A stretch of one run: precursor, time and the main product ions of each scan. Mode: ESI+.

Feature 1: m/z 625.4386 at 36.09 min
{117.012: 18; 162.102: 17; 185.228: 17; 219.176: 100; 276.269: 15; 283.269: 27; 284.275: 18; 317.234: 13; 373.136: 14; 406.183: 15; 407.178: 28; 409.763: 18; 435.164: 23; 436.166: 23; 513.205: 15; 524.816: 13; 538.530: 14}

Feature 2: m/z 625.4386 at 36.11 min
{219.197: 100; 281.044: 7; 283.245: 25; 311.301: 15; 322.941: 7; 336.381: 10; 337.295: 8; 338.159: 8; 339.418: 14; 341.288: 7; 344.330: 10; 362.221: 7; 362.979: 7; 385.876: 8; 393.296: 8; 406.176: 22; 407.190: 55; 417.145: 14; 418.152: 34; 419.175: 60; 435.220: 9; 437.259: 14; 512.251: 18; 513.381: 22; 521.360: 11; 527.094: 9; 565.361: 11; 567.115: 19; 568.440: 33; 569.286: 68; 580.443: 12; 606.599: 7; 607.442: 29; 608.340: 18; 613.978: 9; 616.371: 10}

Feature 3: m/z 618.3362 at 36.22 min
{199.157: 5; 252.115: 5; 336.188: 9; 369.186: 16; 434.201: 5; 441.994: 14; 462.814: 5; 618.330: 100}

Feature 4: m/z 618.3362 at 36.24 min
{132.102: 11; 248.179: 11; 249.255: 14; 300.159: 21; 336.260: 45; 337.414: 26; 342.270: 11; 351.387: 11; 369.312: 32; 370.371: 12; 400.152: 31; 413.103: 12; 418.384: 12; 420.410: 14; 433.277: 15; 434.182: 11; 441.379: 24; 481.263: 14; 531.501: 21; 544.702: 16; 545.395: 10; 555.597: 21; 559.672: 15; 560.514: 23; 561.466: 78; 562.416: 44; 563.407: 34; 573.463: 37; 583.453: 25; 586.371: 18; 588.123: 17; 595.940: 17; 600.386: 100; 601.432: 47; 603.166: 16; 609.304: 13}

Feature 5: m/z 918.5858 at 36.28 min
{311.261: 9; 581.343: 13; 591.614: 3; 637.366: 100; 639.257: 3; 841.193: 6; 865.538: 6; 900.373: 12; 901.676: 24}

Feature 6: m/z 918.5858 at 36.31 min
{311.287: 13; 636.585: 10; 637.357: 100; 827.953: 3; 833.408: 4; 900.762: 4; 901.799: 9; 909.561: 4}

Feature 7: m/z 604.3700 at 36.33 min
{159.070: 4; 166.077: 51; 167.047: 17; 168.000: 4; 223.052: 12; 241.076: 24; 242.139: 10; 279.087: 75; 297.162: 31; 304.985: 3; 321.245: 5; 335.161: 26; 343.217: 13; 353.208: 13; 384.181: 45; 385.207: 100; 386.186: 75; 399.092: 24; 437.060: 19; 441.299: 8; 442.539: 7; 493.298: 42; 527.236: 5; 541.508: 5; 545.462: 6; 546.438: 66; 547.394: 5; 548.357: 6; 549.345: 32; 557.722: 4; 569.588: 11; 572.874: 4; 585.983: 6; 586.601: 5; 587.528: 14; 595.746: 5}

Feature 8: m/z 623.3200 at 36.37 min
{215.087: 3; 241.188: 6; 242.202: 4; 243.153: 4; 271.178: 9; 272.174: 7; 273.214: 6; 280.103: 4; 335.195: 7; 336.178: 11; 337.155: 8; 351.168: 3; 361.096: 5; 377.163: 5; 378.140: 5; 417.174: 39; 433.181: 24; 434.156: 44; 435.171: 15; 454.210: 4; 455.243: 3; 509.308: 5; 510.237: 21; 511.220: 33; 566.280: 33; 567.266: 100; 567.898: 4; 623.328: 73}

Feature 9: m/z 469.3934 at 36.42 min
{325.273: 9; 379.331: 11; 397.301: 100; 413.064: 7; 451.361: 47}

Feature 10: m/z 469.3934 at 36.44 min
{325.260: 8; 379.302: 10; 397.359: 100; 413.098: 7; 451.395: 52}

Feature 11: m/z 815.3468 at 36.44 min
{116.969: 32; 184.075: 22; 195.038: 100; 522.102: 3; 765.293: 3}

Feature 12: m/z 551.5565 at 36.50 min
{270.318: 39; 282.237: 100; 433.491: 3; 479.470: 4; 493.456: 5; 495.403: 15; 533.521: 11; 534.397: 7}

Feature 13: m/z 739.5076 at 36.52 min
{219.145: 29; 303.156: 13; 521.381: 100; 522.324: 6; 721.572: 6}

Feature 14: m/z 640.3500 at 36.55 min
{207.946: 5; 256.169: 4; 283.265: 15; 311.295: 5; 320.174: 6; 354.727: 4; 527.188: 9; 528.192: 17; 536.938: 5; 550.415: 5; 583.249: 28; 584.253: 100; 640.355: 24}

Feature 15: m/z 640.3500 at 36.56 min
{283.319: 5; 298.307: 6; 433.229: 4; 434.246: 6; 527.356: 4; 528.293: 5; 582.370: 4; 583.405: 31; 584.348: 100; 585.443: 8; 595.447: 3; 605.589: 6; 622.526: 11; 623.428: 50; 624.081: 4}

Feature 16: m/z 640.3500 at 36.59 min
{433.169: 4; 434.220: 5; 577.539: 3; 582.369: 3; 583.329: 37; 584.280: 100; 585.006: 8; 605.382: 4; 622.520: 14; 623.459: 49}

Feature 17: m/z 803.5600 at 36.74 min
{163.001: 3; 182.198: 6; 203.063: 18; 219.238: 100; 220.142: 97; 221.181: 16; 299.970: 3; 324.086: 4; 336.190: 6; 355.200: 4; 356.303: 3; 449.156: 3; 552.032: 3; 561.452: 7; 562.466: 7; 600.172: 3; 613.680: 7; 618.540: 3; 642.368: 6; 661.826: 3; 666.536: 4; 673.460: 4; 701.743: 4; 730.410: 17; 740.563: 4; 745.572: 6; 747.445: 5; 760.562: 6; 767.514: 7; 768.489: 5; 784.415: 11; 785.492: 18; 786.505: 69; 793.787: 3}

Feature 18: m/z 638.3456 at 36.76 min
{337.025: 4; 353.191: 10; 354.193: 9; 393.090: 9; 394.094: 8; 525.182: 9; 526.186: 29; 581.241: 13; 582.249: 100; 582.325: 5}

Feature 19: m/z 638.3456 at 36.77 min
{526.208: 4; 581.326: 21; 582.265: 100; 621.330: 16}

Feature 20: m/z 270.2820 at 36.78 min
{97.109: 10; 109.067: 4; 116.106: 4; 144.177: 5; 158.114: 100; 186.219: 7; 216.142: 3; 228.205: 18; 242.162: 5; 252.202: 21; 253.314: 23; 254.155: 3}

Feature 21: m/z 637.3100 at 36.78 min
{353.191: 6; 393.090: 7; 525.184: 21; 581.247: 100; 581.333: 3; 637.301: 30}

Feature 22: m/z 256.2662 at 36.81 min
{91.070: 5; 96.971: 8; 102.071: 28; 112.110: 5; 121.143: 16; 130.095: 6; 135.070: 15; 138.099: 7; 154.011: 9; 172.190: 12; 177.026: 5; 180.092: 13; 195.109: 13; 197.065: 4; 197.834: 15; 200.004: 27; 211.253: 9; 219.178: 26; 224.247: 44; 236.935: 17; 238.243: 100}

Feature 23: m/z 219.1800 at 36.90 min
{95.050: 2; 105.046: 2; 141.002: 17; 203.145: 1; 219.176: 100}

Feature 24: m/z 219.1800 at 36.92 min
{107.080: 24; 123.121: 5; 135.083: 19; 136.131: 9; 141.006: 100; 145.017: 10; 149.123: 35; 158.927: 10; 163.104: 26; 201.217: 74}

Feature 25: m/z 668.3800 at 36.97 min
{336.183: 5; 337.185: 3; 510.194: 11; 511.196: 18; 566.257: 6; 567.259: 17; 622.319: 11; 623.323: 100}

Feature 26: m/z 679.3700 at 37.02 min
{258.012: 12; 295.319: 11; 311.814: 23; 320.307: 16; 337.193: 9; 341.838: 20; 365.283: 25; 379.767: 12; 404.278: 17; 423.361: 24; 433.105: 22; 463.432: 20; 479.650: 19; 491.596: 21; 511.214: 51; 517.441: 22; 580.092: 20; 620.345: 10; 621.342: 33; 622.369: 9; 623.524: 19; 633.506: 24; 643.724: 22; 654.278: 25; 659.182: 8; 661.633: 38; 662.415: 100; 668.446: 49}

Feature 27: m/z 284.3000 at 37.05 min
{114.110: 3; 152.133: 3; 171.174: 4; 213.188: 3; 227.219: 3; 228.193: 4; 247.206: 8; 248.228: 52; 249.209: 51; 266.237: 83; 267.233: 100}

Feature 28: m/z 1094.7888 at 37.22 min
{311.271: 100; 441.275: 4; 443.428: 8; 617.407: 3; 767.562: 6; 1033.723: 3; 1077.093: 14; 1077.790: 92}

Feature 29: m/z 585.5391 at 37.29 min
{123.049: 4; 219.103: 4; 295.260: 6; 302.284: 19; 311.340: 78; 312.346: 11; 341.297: 5; 368.266: 9; 373.112: 5; 377.273: 7; 393.342: 5; 395.389: 7; 411.439: 3; 438.356: 3; 466.564: 4; 470.405: 3; 491.404: 7; 498.383: 7; 500.251: 9; 501.287: 3; 522.466: 13; 525.381: 4; 526.754: 11; 527.478: 7; 529.238: 28; 544.531: 5; 549.728: 6; 550.501: 7; 553.631: 5; 558.873: 5; 567.509: 37; 568.495: 49; 569.328: 6; 574.109: 12; 577.091: 100}

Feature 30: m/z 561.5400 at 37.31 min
{151.063: 7; 227.156: 14; 280.336: 62; 284.189: 8; 334.222: 11; 343.393: 18; 344.299: 28; 357.368: 7; 358.349: 14; 385.445: 12; 391.452: 8; 414.403: 9; 427.119: 8; 428.365: 23; 431.358: 7; 432.392: 10; 451.201: 12; 453.035: 10; 455.240: 8; 473.521: 9; 487.393: 16; 490.498: 13; 497.679: 14; 498.522: 54; 502.444: 9; 506.350: 20; 516.385: 97; 525.473: 8; 526.563: 23; 528.288: 12; 529.370: 10; 532.000: 8; 543.472: 100; 544.623: 92; 545.279: 15; 553.356: 23}

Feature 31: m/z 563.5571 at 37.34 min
{247.255: 4; 265.266: 4; 282.256: 100; 311.335: 4; 533.126: 15; 534.179: 4; 541.394: 3; 555.102: 3}

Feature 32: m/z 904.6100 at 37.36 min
{284.202: 42; 310.288: 36; 311.353: 42; 312.260: 52; 354.271: 17; 385.422: 22; 391.438: 17; 451.393: 17; 468.047: 23; 477.744: 50; 545.452: 14; 551.861: 16; 594.486: 23; 603.705: 20; 604.737: 66; 610.977: 17; 621.447: 22; 622.493: 21; 623.938: 30; 638.589: 39; 643.602: 47; 645.364: 50; 647.846: 35; 652.423: 17; 683.816: 30; 706.537: 34; 711.322: 22; 762.193: 21; 802.625: 31; 820.792: 28; 869.522: 66; 885.383: 16; 886.764: 75; 887.685: 100; 889.109: 32}

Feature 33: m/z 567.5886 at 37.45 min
{176.140: 4; 216.121: 8; 272.234: 9; 273.316: 8; 279.182: 4; 283.243: 12; 284.263: 77; 285.261: 8; 286.284: 5; 297.272: 4; 299.153: 5; 335.301: 9; 336.234: 9; 337.270: 9; 423.370: 21; 426.910: 5; 455.204: 8; 466.541: 5; 477.482: 7; 478.311: 6; 491.378: 4; 495.356: 100; 496.339: 7; 507.251: 10; 509.388: 14; 510.224: 21; 511.245: 90; 512.142: 6; 524.329: 8; 531.443: 6; 536.433: 5; 546.475: 5; 549.406: 67; 550.390: 42; 551.516: 9; 553.069: 12}

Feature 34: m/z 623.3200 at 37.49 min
{147.118: 3; 148.121: 2; 189.166: 2; 190.169: 1; 239.049: 1; 245.000: 2; 279.117: 1; 295.112: 1; 296.115: 1; 321.032: 1; 377.095: 2; 378.098: 2; 379.098: 1; 433.158: 10; 434.161: 20; 435.163: 10; 510.189: 1; 623.323: 100}

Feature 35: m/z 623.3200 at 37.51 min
{216.195: 3; 241.134: 4; 243.218: 3; 271.127: 6; 272.257: 8; 273.230: 5; 280.173: 4; 335.180: 6; 336.162: 11; 337.177: 7; 352.176: 3; 361.128: 6; 377.065: 4; 378.135: 5; 417.167: 41; 433.151: 27; 434.147: 38; 435.130: 12; 454.104: 4; 455.203: 4; 509.170: 4; 510.197: 24; 511.189: 40; 566.310: 33; 567.246: 100; 623.316: 73}

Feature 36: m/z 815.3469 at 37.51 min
{116.969: 30; 184.075: 16; 195.038: 100}

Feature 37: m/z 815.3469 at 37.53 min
{194.952: 100; 311.342: 5; 630.787: 5; 674.476: 3; 780.151: 3; 797.028: 3; 797.714: 11; 798.672: 6}

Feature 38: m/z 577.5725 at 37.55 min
{261.292: 4; 265.278: 3; 282.249: 77; 283.116: 3; 296.222: 100; 311.238: 6; 448.352: 8; 519.509: 4; 559.457: 23; 560.476: 6; 561.432: 4; 566.522: 7; 569.050: 25}

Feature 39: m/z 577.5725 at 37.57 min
{261.187: 4; 282.231: 68; 296.325: 100; 321.319: 4; 505.499: 4; 519.633: 5; 559.360: 14; 560.425: 12; 569.177: 32}

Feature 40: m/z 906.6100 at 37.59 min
{275.268: 29; 283.276: 24; 285.141: 12; 304.130: 21; 311.055: 40; 415.184: 15; 429.185: 17; 437.190: 20; 451.505: 23; 504.257: 27; 507.620: 25; 537.204: 35; 570.539: 31; 581.432: 30; 609.459: 22; 612.554: 13; 624.539: 23; 625.807: 35; 637.586: 30; 654.358: 15; 677.395: 22; 689.058: 15; 695.435: 64; 733.383: 30; 783.643: 46; 818.538: 28; 839.306: 26; 846.730: 12; 847.902: 20; 848.982: 24; 851.554: 34; 874.498: 27; 889.801: 100}

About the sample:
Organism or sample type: Mus musculus
Instrument: LTQ Orbitrap Velos
Study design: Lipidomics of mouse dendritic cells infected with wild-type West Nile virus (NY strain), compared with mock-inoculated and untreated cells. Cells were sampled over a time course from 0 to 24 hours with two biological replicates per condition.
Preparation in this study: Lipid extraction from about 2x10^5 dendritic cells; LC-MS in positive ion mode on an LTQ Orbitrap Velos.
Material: dendritic cells
Method: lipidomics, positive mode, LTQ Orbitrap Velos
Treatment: mock inoculum
Time: 12 h
Project: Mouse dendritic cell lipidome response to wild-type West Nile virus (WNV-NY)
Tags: omics, proteomics, West Nile virus
